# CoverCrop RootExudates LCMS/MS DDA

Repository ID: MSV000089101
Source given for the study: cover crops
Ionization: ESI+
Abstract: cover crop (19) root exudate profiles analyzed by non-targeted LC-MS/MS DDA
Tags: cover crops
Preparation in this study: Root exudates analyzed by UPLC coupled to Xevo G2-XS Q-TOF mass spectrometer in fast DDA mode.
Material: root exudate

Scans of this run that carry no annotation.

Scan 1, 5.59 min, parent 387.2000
89.058 [15.2]; 155.125 [9.4]; 180.100 [10.5]; 216.072 [8.7]; 223.155 [13.1]; 228.165 [11.3]; 230.092 [15.0]; 262.106 [10.7]; 272.852 [8.7]; 285.114 [12.6]; 287.130 [10.5]; 305.163 [11.3]; 306.173 [14.6]; 321.067 [10.9]; 321.188 [12.0]; 347.130 [18.7]; 349.172 [16.1]; 387.195 [100.0]

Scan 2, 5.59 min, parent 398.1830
103.044 [2.0]; 131.037 [2.6]; 143.038 [4.7]; 159.031 [68.8]; 174.056 [100.0]; 175.060 [1.6]

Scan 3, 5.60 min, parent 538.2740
538.296 [100.0]

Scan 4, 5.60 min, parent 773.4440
759.447 [0.5]; 766.215 [0.9]; 773.452 [100.0]

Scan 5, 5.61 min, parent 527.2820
89.057 [16.3]; 89.063 [33.8]; 114.093 [22.2]; 133.089 [100.0]; 144.079 [51.1]; 177.112 [31.6]; 258.184 [14.9]; 340.136 [20.7]; 341.248 [15.2]; 346.159 [17.6]; 360.066 [17.9]; 382.057 [14.6]; 394.209 [30.4]; 398.273 [34.4]; 465.319 [15.8]; 500.847 [15.2]; 525.301 [26.9]; 527.284 [20.6]

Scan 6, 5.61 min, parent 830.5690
701.523 [0.8]; 830.571 [100.0]

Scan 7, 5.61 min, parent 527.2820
87.052 [60.5]; 89.063 [46.8]; 133.084 [42.0]; 133.094 [25.4]; 144.082 [73.2]; 207.069 [100.0]; 246.096 [20.6]; 265.115 [22.9]; 303.156 [19.7]; 331.179 [22.5]; 370.279 [27.5]; 378.112 [27.1]; 404.297 [19.3]; 429.203 [21.6]; 467.287 [22.5]; 471.923 [18.8]; 478.066 [27.5]; 527.284 [54.5]

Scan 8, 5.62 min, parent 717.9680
334.101 [91.7]; 697.477 [100.0]

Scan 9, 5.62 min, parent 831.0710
635.088 [0.6]; 831.073 [100.0]

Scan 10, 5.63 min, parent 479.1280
114.101 [1.1]; 149.022 [2.8]; 149.034 [1.2]; 189.057 [2.9]; 207.068 [14.7]; 208.070 [1.0]; 215.054 [5.1]; 216.065 [1.5]; 229.047 [1.7]; 265.107 [100.0]; 266.112 [9.8]; 305.094 [1.8]; 375.107 [5.3]; 376.124 [1.8]; 421.112 [1.1]; 461.140 [1.8]; 461.351 [1.2]

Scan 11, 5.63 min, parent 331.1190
96.080 [9.5]; 97.089 [31.8]; 97.095 [9.7]; 114.092 [23.4]; 145.039 [9.2]; 189.028 [16.3]; 191.042 [20.0]; 192.050 [9.1]; 204.048 [9.9]; 206.048 [74.6]; 206.061 [16.6]; 220.053 [14.5]; 228.168 [9.3]; 249.069 [100.0]; 250.075 [9.1]; 255.149 [23.2]; 288.128 [39.8]; 316.125 [15.5]

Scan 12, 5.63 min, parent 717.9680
717.478 [1.2]; 717.979 [100.0]; 718.348 [0.8]

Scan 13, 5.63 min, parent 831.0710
561.733 [0.9]; 827.659 [0.7]; 831.071 [100.0]

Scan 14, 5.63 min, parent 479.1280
149.023 [4.3]; 149.037 [1.2]; 174.037 [1.2]; 189.058 [1.6]; 207.065 [8.1]; 208.068 [2.0]; 215.049 [2.7]; 229.047 [1.1]; 229.056 [1.8]; 265.108 [100.0]; 266.111 [7.3]; 350.772 [1.4]; 375.101 [1.9]; 375.117 [1.4]; 376.110 [1.5]; 421.105 [1.2]; 422.110 [1.1]; 461.124 [1.7]

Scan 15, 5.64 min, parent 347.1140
82.066 [6.7]; 96.081 [14.1]; 96.087 [5.0]; 97.089 [71.5]; 98.097 [22.5]; 189.024 [4.5]; 190.025 [3.3]; 191.041 [50.6]; 192.051 [6.9]; 206.049 [24.6]; 206.062 [8.5]; 247.049 [3.5]; 255.142 [5.2]; 255.153 [16.2]; 265.066 [26.9]; 266.070 [4.3]; 288.130 [100.0]; 289.133 [16.6]

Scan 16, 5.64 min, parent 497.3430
114.090 [100.0]; 114.099 [21.8]; 196.169 [21.8]; 209.168 [15.5]; 210.153 [47.0]; 227.174 [27.1]; 227.192 [14.6]; 228.159 [65.7]; 266.208 [18.5]; 268.214 [61.9]; 276.738 [16.2]; 324.260 [18.2]; 324.751 [32.5]; 326.284 [19.0]; 329.916 [16.6]; 333.272 [23.4]; 425.342 [14.7]; 435.350 [16.5]

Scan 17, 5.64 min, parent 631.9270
114.090 [100.0]; 147.082 [90.3]; 229.165 [61.0]; 316.993 [70.8]; 331.202 [68.3]; 452.824 [79.3]; 509.314 [64.6]; 517.211 [64.6]; 535.060 [63.4]; 554.423 [74.4]

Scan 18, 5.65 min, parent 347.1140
82.064 [6.4]; 96.081 [13.3]; 97.089 [96.3]; 98.098 [20.5]; 110.094 [2.5]; 189.026 [7.0]; 191.039 [35.5]; 192.046 [4.9]; 206.051 [30.3]; 219.068 [3.4]; 248.124 [2.3]; 255.150 [17.4]; 255.159 [6.0]; 265.065 [39.0]; 273.109 [2.2]; 288.130 [100.0]; 289.133 [22.3]; 329.142 [2.9]

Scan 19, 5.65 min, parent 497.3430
114.091 [100.0]; 196.167 [19.0]; 210.149 [31.1]; 220.188 [16.7]; 228.163 [40.5]; 229.165 [15.5]; 266.219 [15.6]; 268.214 [74.8]; 268.715 [28.9]; 308.285 [14.1]; 309.258 [24.7]; 323.233 [21.2]; 324.753 [24.0]; 324.767 [59.6]; 341.244 [36.6]; 341.260 [15.8]; 435.332 [21.2]; 497.338 [17.2]

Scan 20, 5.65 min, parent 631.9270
312.210 [45.6]; 456.845 [66.9]; 464.346 [48.0]; 623.443 [100.0]

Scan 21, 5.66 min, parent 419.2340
133.030 [27.9]; 198.163 [37.9]; 210.153 [30.5]; 239.111 [27.4]; 269.072 [39.5]; 305.219 [34.7]; 346.211 [30.0]; 401.112 [100.0]; 401.208 [45.3]; 402.118 [27.4]

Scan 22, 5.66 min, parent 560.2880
560.308 [100.0]; 560.356 [0.6]

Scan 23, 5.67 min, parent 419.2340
86.100 [36.4]; 114.095 [100.0]; 155.137 [47.8]; 162.094 [43.2]; 187.049 [32.4]; 187.059 [35.9]; 201.122 [27.0]; 206.086 [29.6]; 213.198 [54.1]; 250.128 [26.8]; 264.156 [30.7]; 274.156 [41.5]; 277.083 [38.1]; 354.185 [29.0]; 358.007 [30.2]; 401.112 [57.9]; 402.120 [32.1]; 402.132 [35.9]

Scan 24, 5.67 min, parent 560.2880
560.308 [100.0]; 560.375 [0.7]

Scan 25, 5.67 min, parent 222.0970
165.072 [7.6]; 180.089 [3.0]; 191.077 [8.2]; 192.082 [4.9]; 206.097 [14.1]; 207.106 [100.0]; 208.109 [11.0]

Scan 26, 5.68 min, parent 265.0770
83.049 [72.5]; 83.056 [20.6]; 111.047 [21.9]; 117.071 [16.7]; 121.031 [22.9]; 128.066 [17.2]; 131.085 [61.6]; 135.044 [25.0]; 139.041 [100.0]; 143.084 [16.3]; 149.024 [47.6]; 150.028 [17.6]; 159.083 [17.3]; 160.087 [36.5]; 160.099 [15.7]; 166.015 [94.5]; 188.087 [59.5]; 203.109 [58.3]

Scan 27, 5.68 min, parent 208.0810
84.960 [100.0]; 137.032 [2.1]; 137.048 [4.3]; 151.055 [3.7]; 152.059 [7.9]; 165.071 [7.7]; 166.077 [6.3]; 167.075 [2.2]; 191.071 [3.2]; 191.085 [2.3]; 192.075 [5.7]; 192.084 [5.1]; 193.089 [57.4]; 194.094 [6.9]; 206.094 [2.3]

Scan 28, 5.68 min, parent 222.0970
165.072 [10.2]; 166.078 [4.3]; 167.081 [4.5]; 180.088 [3.6]; 191.082 [3.2]; 192.084 [4.1]; 206.095 [13.6]; 207.105 [100.0]; 208.106 [9.9]; 208.119 [3.7]; 220.111 [5.2]

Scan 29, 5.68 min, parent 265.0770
83.050 [100.0]; 115.059 [11.0]; 128.064 [16.8]; 131.080 [14.5]; 131.087 [25.6]; 139.038 [34.9]; 139.046 [23.7]; 143.087 [20.3]; 145.062 [15.5]; 145.071 [10.9]; 149.025 [70.3]; 159.080 [20.5]; 160.089 [31.4]; 163.114 [14.3]; 165.035 [18.5]; 166.014 [31.7]; 188.087 [46.6]; 203.107 [38.0]

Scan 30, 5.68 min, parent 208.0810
65.040 [3.1]; 84.960 [100.0]; 97.978 [2.1]; 124.025 [1.6]; 127.015 [1.6]; 133.052 [1.3]; 141.075 [1.9]; 145.103 [1.3]; 152.065 [6.7]; 165.070 [10.5]; 166.076 [4.5]; 178.071 [1.5]; 191.075 [6.0]; 192.080 [5.7]; 193.091 [36.6]; 194.088 [2.0]; 206.091 [4.6]

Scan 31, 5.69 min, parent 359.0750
97.072 [82.9]; 114.092 [78.1]; 162.134 [47.3]; 163.086 [57.9]; 185.135 [36.7]; 207.128 [50.2]; 231.023 [41.5]; 231.131 [39.5]; 236.051 [47.3]; 237.103 [36.7]; 241.134 [36.7]; 244.066 [39.5]; 261.039 [43.4]; 277.011 [60.1]; 277.025 [100.0]; 277.169 [55.9]; 326.284 [43.4]; 344.087 [70.4]

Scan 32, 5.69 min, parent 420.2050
114.090 [30.5]; 114.096 [54.4]; 137.094 [24.7]; 149.023 [64.2]; 182.157 [29.1]; 189.057 [68.9]; 207.060 [45.5]; 235.108 [44.4]; 247.096 [39.5]; 257.165 [20.8]; 258.137 [44.4]; 277.069 [100.0]; 292.991 [55.4]; 352.717 [26.9]; 353.232 [25.2]; 402.106 [20.8]; 402.271 [23.6]; 403.076 [27.4]

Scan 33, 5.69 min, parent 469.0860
99.049 [1.4]; 149.023 [1.1]; 149.032 [1.3]; 193.051 [29.5]; 194.050 [1.4]; 215.129 [2.0]; 237.076 [100.0]; 238.071 [2.3]; 238.082 [7.1]; 321.096 [4.4]

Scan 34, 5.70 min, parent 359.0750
114.096 [94.2]; 120.089 [40.2]; 181.039 [52.9]; 183.079 [54.0]; 197.087 [39.1]; 204.082 [47.1]; 206.034 [44.8]; 209.105 [44.8]; 215.878 [40.2]; 217.082 [87.3]; 272.318 [100.0]; 277.027 [47.1]; 277.103 [43.7]; 278.103 [46.4]; 295.061 [50.6]; 299.106 [43.7]; 303.115 [43.7]; 342.097 [81.6]

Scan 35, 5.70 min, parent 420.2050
85.030 [27.5]; 114.095 [40.6]; 149.020 [100.0]; 149.027 [54.5]; 189.059 [28.2]; 207.060 [35.4]; 250.125 [28.7]; 257.168 [30.5]; 265.109 [28.2]; 271.133 [26.2]; 277.073 [76.9]; 277.099 [45.2]; 278.060 [36.0]; 278.100 [39.1]; 287.114 [26.2]; 293.003 [33.6]; 301.115 [36.0]; 339.765 [29.9]

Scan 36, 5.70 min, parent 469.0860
114.090 [1.4]; 149.025 [5.8]; 193.051 [33.1]; 194.047 [1.3]; 237.076 [100.0]; 238.081 [7.9]; 321.106 [1.1]

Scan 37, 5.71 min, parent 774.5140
709.506 [0.7]; 774.520 [100.0]

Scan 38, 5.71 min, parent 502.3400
114.091 [100.0]; 114.097 [79.4]; 196.173 [33.1]; 209.163 [26.3]; 210.149 [32.5]; 213.196 [34.8]; 220.188 [28.0]; 228.154 [26.0]; 324.751 [37.8]; 326.282 [28.7]; 326.296 [29.9]; 330.262 [30.2]; 333.270 [43.7]; 341.239 [27.7]; 446.353 [45.6]; 446.853 [30.8]; 467.325 [67.2]; 480.819 [32.9]

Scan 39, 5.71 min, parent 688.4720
206.904 [61.8]; 251.140 [63.2]; 429.155 [78.0]; 465.368 [79.4]; 476.339 [60.3]; 506.057 [100.0]; 519.153 [64.7]; 541.672 [98.6]; 560.329 [85.3]; 598.637 [67.7]; 612.290 [63.2]; 635.159 [91.2]; 641.127 [61.8]; 644.898 [66.2]; 646.188 [73.6]; 653.338 [72.1]; 659.454 [61.8]

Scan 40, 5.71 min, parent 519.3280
114.093 [100.0]; 282.065 [48.0]; 318.183 [44.8]; 347.725 [34.9]; 358.094 [34.2]; 419.145 [30.5]; 421.275 [32.2]; 430.179 [29.6]; 434.350 [29.0]; 440.202 [36.2]; 448.784 [32.2]; 455.330 [45.4]; 460.058 [36.9]; 471.665 [34.9]

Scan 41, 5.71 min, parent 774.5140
774.000 [1.0]; 774.425 [0.6]; 774.522 [100.0]; 774.930 [0.8]

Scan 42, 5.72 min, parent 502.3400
100.119 [21.4]; 114.092 [100.0]; 210.148 [26.9]; 210.159 [15.7]; 224.140 [19.6]; 227.177 [16.7]; 228.163 [46.9]; 268.213 [39.1]; 268.717 [17.4]; 276.724 [17.7]; 276.738 [20.8]; 322.259 [22.8]; 324.756 [43.9]; 333.777 [26.6]; 341.249 [18.1]; 436.323 [18.4]; 446.859 [41.8]; 457.333 [15.7]

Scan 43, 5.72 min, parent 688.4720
449.167 [0.7]; 496.185 [0.8]; 525.121 [0.5]; 655.264 [0.6]; 671.861 [0.8]; 688.482 [100.0]

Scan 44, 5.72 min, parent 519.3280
100.115 [55.4]; 228.167 [65.1]; 256.735 [60.2]; 264.222 [61.5]; 290.728 [59.1]; 331.207 [86.8]; 345.181 [55.4]; 352.318 [68.7]; 386.663 [66.3]; 388.188 [66.3]; 472.362 [67.5]; 501.275 [74.7]; 502.185 [100.0]

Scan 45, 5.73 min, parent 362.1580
184.173 [15.8]; 196.174 [16.2]; 239.094 [12.9]; 245.145 [12.9]; 249.125 [14.0]; 260.137 [19.4]; 262.182 [14.4]; 264.107 [15.5]; 267.240 [15.8]; 276.145 [17.3]; 280.095 [16.5]; 280.117 [22.6]; 287.123 [19.8]; 305.106 [17.6]; 318.132 [100.0]; 321.165 [13.3]; 322.048 [15.5]; 345.114 [31.3]

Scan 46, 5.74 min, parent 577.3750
89.061 [24.8]; 102.063 [25.5]; 102.070 [73.9]; 114.090 [23.9]; 131.066 [25.0]; 133.087 [100.0]; 146.093 [45.1]; 155.097 [27.7]; 167.105 [26.1]; 177.106 [29.3]; 199.129 [25.0]; 271.178 [28.8]; 318.141 [26.1]; 331.157 [24.5]; 371.247 [29.3]; 450.803 [23.9]; 532.134 [24.5]; 561.134 [24.9]

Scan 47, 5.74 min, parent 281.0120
90.968 [100.0]; 128.050 [4.5]; 145.052 [2.5]; 146.060 [9.6]; 146.070 [2.6]; 147.065 [3.8]; 147.075 [1.8]; 161.048 [3.3]; 171.056 [2.4]; 173.048 [2.4]; 174.058 [5.8]; 175.050 [6.5]; 175.060 [6.9]; 175.068 [7.4]; 190.075 [18.8]; 208.042 [8.5]; 218.016 [6.7]; 233.040 [20.5]

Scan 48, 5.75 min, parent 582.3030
582.322 [100.0]; 582.393 [1.0]; 582.418 [1.0]

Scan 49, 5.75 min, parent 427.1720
86.068 [36.9]; 98.097 [48.2]; 114.091 [71.1]; 131.091 [39.7]; 196.171 [35.5]; 210.156 [35.5]; 211.097 [31.2]; 220.188 [35.5]; 224.233 [52.5]; 267.128 [32.6]; 275.213 [39.7]; 285.235 [33.3]; 334.222 [34.8]; 355.122 [34.0]; 378.316 [31.9]; 398.223 [31.2]; 409.209 [100.0]; 410.118 [53.2]

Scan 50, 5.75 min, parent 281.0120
90.968 [100.0]; 128.049 [3.4]; 145.052 [3.1]; 146.060 [13.2]; 147.058 [1.6]; 147.066 [3.4]; 162.054 [3.0]; 174.056 [4.5]; 175.048 [6.0]; 175.061 [14.0]; 190.029 [2.0]; 190.074 [22.2]; 193.023 [3.4]; 205.101 [1.8]; 208.043 [9.3]; 218.018 [9.4]; 233.039 [33.3]; 234.043 [2.1]

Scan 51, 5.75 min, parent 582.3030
582.321 [100.0]; 582.401 [1.7]

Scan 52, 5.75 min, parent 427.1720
114.092 [100.0]; 128.089 [82.7]; 148.119 [38.3]; 156.149 [39.6]; 166.126 [28.0]; 183.070 [28.7]; 213.189 [27.3]; 227.205 [70.3]; 228.123 [35.5]; 232.140 [32.1]; 257.187 [38.3]; 263.174 [30.7]; 361.120 [27.3]; 382.250 [54.7]; 409.206 [40.3]; 409.222 [51.2]; 410.204 [30.7]; 410.224 [39.6]

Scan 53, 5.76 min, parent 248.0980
77.040 [3.2]; 79.054 [3.1]; 103.018 [3.0]; 105.030 [7.6]; 105.036 [10.6]; 108.047 [26.2]; 121.030 [13.4]; 123.045 [12.6]; 123.054 [2.7]; 126.055 [4.6]; 148.040 [8.6]; 149.023 [100.0]; 149.032 [16.8]; 150.027 [9.1]; 166.050 [58.1]; 219.060 [2.8]; 219.070 [2.6]; 232.111 [3.2]

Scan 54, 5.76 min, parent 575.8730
133.086 [45.0]; 177.110 [100.0]

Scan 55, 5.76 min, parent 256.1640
69.077 [13.5]; 83.086 [40.1]; 93.071 [34.8]; 100.110 [10.9]; 100.119 [12.2]; 110.097 [99.7]; 111.084 [45.9]; 128.104 [21.6]; 131.071 [8.7]; 138.091 [100.0]; 138.098 [20.9]; 139.077 [22.1]; 146.065 [10.1]; 159.048 [12.8]; 159.056 [44.8]; 160.063 [33.3]; 175.092 [38.6]; 198.082 [8.9]

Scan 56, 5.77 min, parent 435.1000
149.024 [15.8]; 150.038 [1.2]; 171.007 [10.8]; 172.016 [1.6]; 185.063 [2.0]; 207.068 [30.9]; 208.072 [2.8]; 229.048 [100.0]; 230.053 [9.8]

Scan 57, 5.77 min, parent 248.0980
77.039 [4.8]; 79.054 [14.1]; 79.061 [3.3]; 80.050 [4.0]; 105.030 [4.3]; 105.035 [12.0]; 108.045 [33.8]; 117.071 [3.0]; 121.030 [12.5]; 123.045 [13.4]; 126.057 [7.3]; 148.036 [3.0]; 149.024 [100.0]; 150.031 [3.7]; 157.033 [3.6]; 166.051 [45.5]; 232.108 [2.7]; 233.124 [2.4]

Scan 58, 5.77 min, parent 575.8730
133.084 [100.0]; 133.093 [95.2]; 447.241 [76.6]; 474.165 [80.6]; 559.294 [84.6]

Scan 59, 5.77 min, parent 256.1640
83.085 [24.6]; 93.072 [18.0]; 95.088 [11.2]; 100.114 [11.3]; 110.097 [72.3]; 111.080 [16.6]; 111.087 [11.1]; 128.111 [16.8]; 131.058 [8.0]; 138.092 [100.0]; 139.081 [10.1]; 159.048 [7.6]; 159.058 [22.0]; 160.060 [25.0]; 160.068 [25.9]; 175.089 [20.2]; 197.055 [6.7]; 210.185 [7.1]

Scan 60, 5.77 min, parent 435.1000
149.024 [18.3]; 150.027 [1.3]; 171.006 [14.7]; 207.066 [26.3]; 208.067 [1.1]; 208.076 [1.7]; 229.047 [100.0]; 229.075 [2.1]; 230.051 [6.1]
